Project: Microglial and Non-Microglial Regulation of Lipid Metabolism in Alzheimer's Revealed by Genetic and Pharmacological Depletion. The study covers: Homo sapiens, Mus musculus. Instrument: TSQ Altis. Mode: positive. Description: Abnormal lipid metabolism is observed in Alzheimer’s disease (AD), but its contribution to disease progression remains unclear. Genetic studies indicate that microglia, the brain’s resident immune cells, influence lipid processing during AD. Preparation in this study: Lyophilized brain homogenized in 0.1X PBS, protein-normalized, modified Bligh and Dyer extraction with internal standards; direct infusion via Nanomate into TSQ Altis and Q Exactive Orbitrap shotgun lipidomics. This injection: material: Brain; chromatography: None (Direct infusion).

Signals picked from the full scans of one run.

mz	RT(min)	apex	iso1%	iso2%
578.0	0.03	3.0e5	-	-
973.6	0.04	2.8e5	-	-
666.9	0.06	3.1e5	-	-
998.9	0.06	1.6e5	-	-
953.2	0.08	2.8e5	-	-
638.7	0.08	2.7e5	-	-
521.5	0.11	3.1e5	-	-
637.8	0.11	2.9e5	-	-
612.6	0.11	2.9e5	-	-
935.9	0.12	1.4e5	-	-
917.8	0.13	2.7e5	-	-
628.7	0.14	3.1e5	-	-
855.2	0.14	3.0e5	-	-
886.1	0.14	2.9e5	-	-
855.9	0.14	1.8e5	-	-
521.8	0.15	2.5e5	-	-
622.6	0.15	2.3e5	-	-
665.7	0.15	2.1e5	-	-
869.8	0.16	2.4e5	-	-
892.9	0.17	2.7e5	-	-
964.1	0.17	2.3e5	-	-
893.8	0.18	3.2e5	-	-
956.1	0.18	2.6e5	-	-
951.8	0.18	2.9e5	-	-
927.1	0.18	2.7e5	-	-
690.0	0.19	2.4e5	-	-
974.2	0.21	2.8e5	-	-
987.9	0.22	2.6e5	-	-
644.9	0.23	3.3e5	-	-
939.0	0.23	3.1e5	-	-
949.7	0.23	2.9e5	-	-
950.8	0.23	2.8e5	-	-
592.7	0.23	2.7e5	-	-
975.9	0.24	3.1e5	-	-
513.7	0.24	2.9e5	-	-
534.7	0.24	2.2e5	-	-
622.6	0.25	2.8e5	-	-
958.0	0.25	2.7e5	-	-
993.1	0.26	3.1e5	94	-
925.9	0.26	3.0e5	-	-
645.8	0.26	2.9e5	-	-
720.9	0.27	3.2e5	-	-
936.5	0.27	3.2e5	-	-
935.8	0.27	2.9e5	-	-
581.6	0.28	3.2e5	-	-
635.6	0.28	3.0e5	-	-
638.1	0.28	2.0e5	-	-
528.6	0.28	2.9e5	-	-
528.0	0.28	2.8e5	-	-
969.1	0.28	2.6e5	-	-
964.5	0.29	3.2e5	-	-
979.8	0.29	3.2e5	-	-
566.8	0.30	3.2e5	-	-
567.7	0.30	3.0e5	-	-
731.8	0.31	3.2e5	-	-
936.2	0.31	3.2e5	-	-
715.1	0.31	3.0e5	-	-
560.0	0.31	2.9e5	-	-
989.8	0.31	2.7e5	-	-
861.9	0.31	2.4e5	-	-
907.4	0.32	3.2e5	-	-
915.1	0.32	3.2e5	-	-
885.8	0.32	3.1e5	-	-
620.3	0.32	3.1e5	-	-
863.7	0.32	3.0e5	-	-
727.9	0.32	3.0e5	-	-
571.8	0.32	2.3e5	-	-
514.1	0.33	3.0e5	-	-
991.2	0.33	2.5e5	-	-
963.0	0.33	2.5e5	-	-
975.5	0.34	3.1e5	-	-
977.8	0.34	3.0e5	-	-
585.0	0.35	3.2e5	-	-
527.4	0.35	3.2e5	-	-
615.0	0.35	3.1e5	-	-
994.6	0.37	3.2e5	-	-
557.8	0.37	3.0e5	-	-
939.9	0.38	3.2e5	-	-
926.6	0.38	3.2e5	-	-
585.4	0.38	3.2e5	-	-
923.0	0.38	3.2e5	-	-
698.8	0.38	3.2e5	-	-
534.9	0.38	3.0e5	-	-
542.9	0.38	2.9e5	-	-
656.7	0.38	2.4e5	-	-
940.3	0.39	3.2e5	-	-
563.7	0.39	3.0e5	-	-
942.1	0.39	2.6e5	-	-
832.0	0.39	2.6e5	-	-
919.8	0.39	2.3e5	-	-
720.7	0.40	3.2e5	-	-
584.5	0.40	3.1e5	-	-
861.0	0.40	2.9e5	-	-
927.2	0.40	2.9e5	-	-
611.7	0.41	3.3e5	-	-
704.0	0.41	3.1e5	-	-
907.1	0.41	2.4e5	-	-
956.4	0.42	3.2e5	-	-
660.5	0.42	3.2e5	-	-
551.9	0.42	2.9e5	-	-
885.2	0.43	3.2e5	-	-
875.9	0.43	3.0e5	-	-
938.2	0.43	3.0e5	-	-
997.4	0.43	2.9e5	-	-
505.4	0.43	2.6e5	-	-
863.0	0.44	2.7e5	-	-
992.4	0.44	2.7e5	-	-
950.7	0.44	3.3e5	-	-
614.9	0.44	3.1e5	-	-
865.0	0.45	2.9e5	-	-
608.5	0.45	2.9e5	-	-
622.3	0.45	2.8e5	-	-
802.0	0.47	3.0e5	-	-
993.4	0.47	2.7e5	-	-
859.0	0.47	2.5e5	-	-
979.0	0.47	2.3e5	-	-
898.0	0.48	3.1e5	-	-
889.1	0.48	2.9e5	-	-
579.8	0.49	3.3e5	-	-
963.5	0.49	3.1e5	-	-
655.3	0.49	3.1e5	-	-
994.5	0.49	3.1e5	-	-
954.2	0.49	2.9e5	-	-
925.0	0.49	2.9e5	72	-
911.1	0.50	3.1e5	-	-
644.6	0.50	3.0e5	-	-
958.8	0.50	2.5e5	-	-
909.8	0.51	3.3e5	-	-
719.2	0.51	3.2e5	-	-
585.7	0.51	3.2e5	-	-
513.9	0.51	3.0e5	-	-
500.3	0.51	2.9e5	-	-
969.1	0.52	3.3e5	-	-
883.8	0.53	3.3e5	-	-
971.3	0.53	3.0e5	-	-
671.9	0.53	2.4e5	-	-
703.1	0.54	3.2e5	-	-
599.6	0.54	3.1e5	-	-
609.8	0.54	3.0e5	-	-
578.3	0.54	2.9e5	-	-
528.5	0.54	2.0e5	-	-
540.4	0.54	3.2e5	-	-
918.5	0.55	3.3e5	-	-
933.8	0.55	3.0e5	-	-
959.4	0.55	2.7e5	-	-
992.0	0.55	2.4e5	-	-
864.0	0.56	2.6e5	-	-
522.0	0.57	3.2e5	-	-
584.5	0.57	3.0e5	-	-
994.3	0.57	2.8e5	95	-
966.0	0.57	2.3e5	-	-
620.0	0.58	3.3e5	-	-
887.5	0.58	3.2e5	-	-
612.9	0.58	3.1e5	-	-
654.4	0.58	3.0e5	-	-
581.3	0.58	3.0e5	-	-
585.3	0.58	2.9e5	-	-
623.6	0.58	2.9e5	-	-
533.7	0.59	3.1e5	-	-
678.2	0.59	3.1e5	-	-
844.0	0.59	2.1e5	-	-
975.2	0.59	3.3e5	-	-
870.0	0.59	3.2e5	-	-
983.5	0.59	3.0e5	-	-
979.4	0.59	2.7e5	-	-
912.1	0.59	2.6e5	-	-
927.1	0.60	3.3e5	-	-
974.1	0.60	3.2e5	-	-
718.1	0.60	2.9e5	-	-
935.8	0.61	3.2e5	-	-
515.5	0.61	2.9e5	-	-
838.0	0.61	2.0e5	-	-
704.6	0.62	3.1e5	-	-
875.9	0.62	3.1e5	-	-
998.9	0.62	2.3e5	-	-
894.0	0.63	3.3e5	-	-
884.2	0.63	3.2e5	-	-
583.8	0.63	3.2e5	-	-
715.9	0.63	3.1e5	-	-
960.2	0.63	3.0e5	-	-
940.8	0.63	2.9e5	-	-
971.8	0.63	2.7e5	-	-
506.3	0.64	3.1e5	-	-
949.1	0.64	2.9e5	-	-
926.1	0.64	2.8e5	-	-
599.6	0.64	2.7e5	-	-
703.0	0.64	2.7e5	-	-
744.9	0.64	3.3e5	-	-
719.6	0.64	3.2e5	-	-
642.1	0.64	2.9e5	-	-
500.3	0.64	2.9e5	-	-
828.9	0.64	2.8e5	-	-
610.0	0.64	2.6e5	-	-
935.4	0.65	3.0e5	-	-
912.2	0.65	2.9e5	-	-
889.7	0.65	2.8e5	-	-
648.7	0.66	3.1e5	-	-
896.9	0.66	3.0e5	-	-
862.1	0.66	3.0e5	-	-
920.1	0.66	2.9e5	-	-
891.9	0.66	2.8e5	-	-
667.8	0.67	3.1e5	-	-
858.1	0.67	3.1e5	-	-
984.2	0.67	3.1e5	-	-
612.3	0.67	3.0e5	-	-
932.9	0.67	2.7e5	-	-
578.0	0.67	2.3e5	-	-
664.6	0.68	3.2e5	-	-
532.0	0.68	2.7e5	-	-
690.6	0.69	3.1e5	-	-
656.6	0.69	3.1e5	-	-
629.7	0.69	3.0e5	-	-
991.2	0.69	3.0e5	-	-
886.3	0.69	2.8e5	-	-
621.8	0.69	2.6e5	-	-
717.1	0.69	2.3e5	-	-
879.2	0.69	2.9e5	-	-
690.2	0.69	2.8e5	-	-
624.5	0.69	2.8e5	-	-
551.8	0.69	2.6e5	-	-
654.8	0.70	3.1e5	-	-
672.8	0.70	2.9e5	-	-
698.6	0.71	3.1e5	-	-
957.8	0.71	2.6e5	-	-
667.2	0.72	3.2e5	-	-
913.1	0.72	2.9e5	-	-
985.3	0.72	2.8e5	-	-
900.0	0.72	2.6e5	-	-
705.0	0.72	2.2e5	-	-
611.7	0.73	3.1e5	-	-
842.3	0.73	2.9e5	-	-
676.5	0.73	2.7e5	-	-
883.7	0.73	2.7e5	-	-
987.9	0.73	2.6e5	-	-
542.6	0.73	2.5e5	-	-
514.2	0.74	3.3e5	-	-
917.4	0.74	3.2e5	-	-
703.4	0.74	3.2e5	-	-
996.5	0.74	3.2e5	-	-
654.3	0.74	3.0e5	-	-
686.3	0.74	2.8e5	-	-
959.8	0.75	3.3e5	-	-
972.5	0.75	3.2e5	-	-
729.6	0.75	3.2e5	-	-
971.4	0.75	2.9e5	-	-
949.9	0.75	2.9e5	85	-
992.1	0.76	3.2e5	-	-
660.0	0.76	2.7e5	-	-
544.4	0.76	2.4e5	-	-
727.8	0.77	3.3e5	-	-
603.8	0.77	3.1e5	-	-
992.6	0.77	2.9e5	-	-
662.0	0.77	2.8e5	-	-
990.8	0.77	2.8e5	-	-
901.1	0.77	2.7e5	-	-
956.0	0.77	2.6e5	-	-
896.9	0.77	2.5e5	-	-
527.5	0.78	3.2e5	-	-
622.5	0.78	3.1e5	-	-
988.6	0.78	3.0e5	-	-
552.1	0.78	2.9e5	-	-
927.1	0.78	2.8e5	-	-
578.8	0.78	2.8e5	-	-
532.0	0.79	3.2e5	-	-
923.2	0.79	3.0e5	-	-
594.4	0.79	2.9e5	-	-
927.6	0.79	2.9e5	-	-
983.3	0.79	2.9e5	93	-
729.2	0.79	2.8e5	-	-
717.2	0.79	2.7e5	-	-
933.0	0.79	2.6e5	-	-
970.9	0.79	2.5e5	-	-
949.3	0.79	2.4e5	-	-
957.4	0.79	2.2e5	-	-
968.1	0.80	3.0e5	-	-
585.7	0.80	3.0e5	-	-
626.4	0.80	3.0e5	-	-
643.1	0.80	2.9e5	-	-
582.0	0.80	2.8e5	-	-
712.8	0.80	2.6e5	-	-
990.1	0.80	2.5e5	-	-
686.1	0.81	3.2e5	-	-
887.5	0.81	3.0e5	-	-
665.2	0.81	2.7e5	-	-
571.6	0.82	3.2e5	-	-
644.5	0.82	3.0e5	-	-
984.9	0.82	2.9e5	-	-
996.9	0.82	2.8e5	-	-
543.4	0.82	2.7e5	-	-
621.7	0.82	2.6e5	-	-
922.2	0.82	2.2e5	-	-
673.4	0.83	3.1e5	-	-
984.4	0.83	3.1e5	-	-
588.5	0.83	2.9e5	-	-
566.6	0.83	2.6e5	-	-
977.3	0.83	2.6e5	-	-
744.0	0.83	2.4e5	-	-
969.6	0.83	2.4e5	-	-
655.0	0.84	2.9e5	-	-
928.1	0.84	2.8e5	-	-
975.8	0.84	2.6e5	-	-
666.9	0.84	2.5e5	-	-
996.2	0.84	2.5e5	-	-
891.8	0.84	3.2e5	-	-
698.7	0.84	2.9e5	-	-
918.0	0.84	2.9e5	-	-
879.1	0.84	2.8e5	-	-
611.1	0.84	2.7e5	-	-
876.2	0.84	2.3e5	-	-
579.2	0.85	3.2e5	-	-
623.6	0.85	2.6e5	-	-
926.4	0.85	2.5e5	-	-
664.9	0.85	1.6e5	-	-
968.9	0.86	3.1e5	-	-
691.2	0.86	2.9e5	-	-
985.4	0.86	2.8e5	-	-
870.9	0.86	2.0e5	-	-
646.8	0.87	3.2e5	-	-
917.0	0.87	2.9e5	-	-
802.0	0.87	2.7e5	-	-
505.8	0.87	2.1e5	-	-
703.9	0.88	3.2e5	-	-
611.4	0.88	3.0e5	-	-
902.9	0.88	2.9e5	-	-
977.2	0.88	2.7e5	84	-
541.7	0.88	2.7e5	-	-
924.1	0.88	2.3e5	-	-
506.7	0.88	1.6e5	-	-
546.4	0.89	3.1e5	-	-
622.3	0.89	3.0e5	-	-
602.4	0.89	3.0e5	-	-
643.2	0.89	2.8e5	-	-
616.7	0.89	2.8e5	-	-
872.1	0.89	2.2e5	-	-
544.1	0.90	3.3e5	-	-
993.5	0.90	3.0e5	-	-
514.3	0.90	2.9e5	-	-
581.5	0.90	2.8e5	-	-
974.8	0.90	2.8e5	-	-
883.0	0.90	2.5e5	-	-
991.1	0.90	2.5e5	-	-
964.9	0.90	2.2e5	-	-
650.5	0.90	3.1e5	-	-
983.5	0.90	3.0e5	-	-
621.0	0.90	2.7e5	-	-
619.9	0.90	2.7e5	-	-
659.9	0.90	2.4e5	-	-
667.7	0.90	2.1e5	-	-
626.0	0.91	3.2e5	-	-
676.1	0.91	3.1e5	-	-
956.9	0.91	2.6e5	-	-
714.2	0.91	2.4e5	-	-
979.0	0.92	3.3e5	-	-
714.7	0.92	3.1e5	-	-
704.5	0.92	3.1e5	-	-
820.1	0.92	2.9e5	-	-
623.2	0.92	2.9e5	-	-
709.3	0.92	2.9e5	-	-
956.6	0.93	3.2e5	-	-
890.1	0.93	2.6e5	-	-
534.2	0.93	2.5e5	-	-
941.9	0.93	2.4e5	-	-
949.5	0.93	2.4e5	-	-
866.8	0.94	3.0e5	-	-
624.1	0.95	3.3e5	-	-
920.3	0.95	3.1e5	-	-
937.9	0.95	2.9e5	-	-
645.5	0.95	2.8e5	-	-
584.4	0.95	2.8e5	-	-
986.2	0.95	2.2e5	-	-
995.0	0.95	2.0e5	-	-
881.2	0.95	3.1e5	-	-
908.4	0.95	3.1e5	-	-
577.8	0.95	3.0e5	-	-
988.7	0.95	3.0e5	-	-
620.3	0.95	3.0e5	-	-
627.2	0.95	2.8e5	-	-
527.6	0.95	1.9e5	-	-
979.6	0.96	3.2e5	-	-
907.3	0.96	3.0e5	79	-
564.0	0.96	2.9e5	-	-
898.7	0.97	3.2e5	-	-
861.1	0.97	2.6e5	-	-
988.0	0.97	2.6e5	-	-
582.3	0.97	2.6e5	-	-
966.1	0.97	2.6e5	-	-
643.7	0.97	2.4e5	-	-
992.2	0.97	2.3e5	-	-
965.4	0.97	2.3e5	-	-
504.2	0.97	2.0e5	-	-
888.1	0.98	3.2e5	-	-
970.4	0.98	3.1e5	-	-
927.5	0.98	3.1e5	-	-
939.4	0.98	3.1e5	-	-
518.4	0.98	3.0e5	-	-
960.8	0.98	2.9e5	-	-
990.5	0.98	2.8e5	-	-
717.9	0.98	2.7e5	-	-
665.7	0.98	2.5e5	-	-
701.9	0.98	2.3e5	-	-
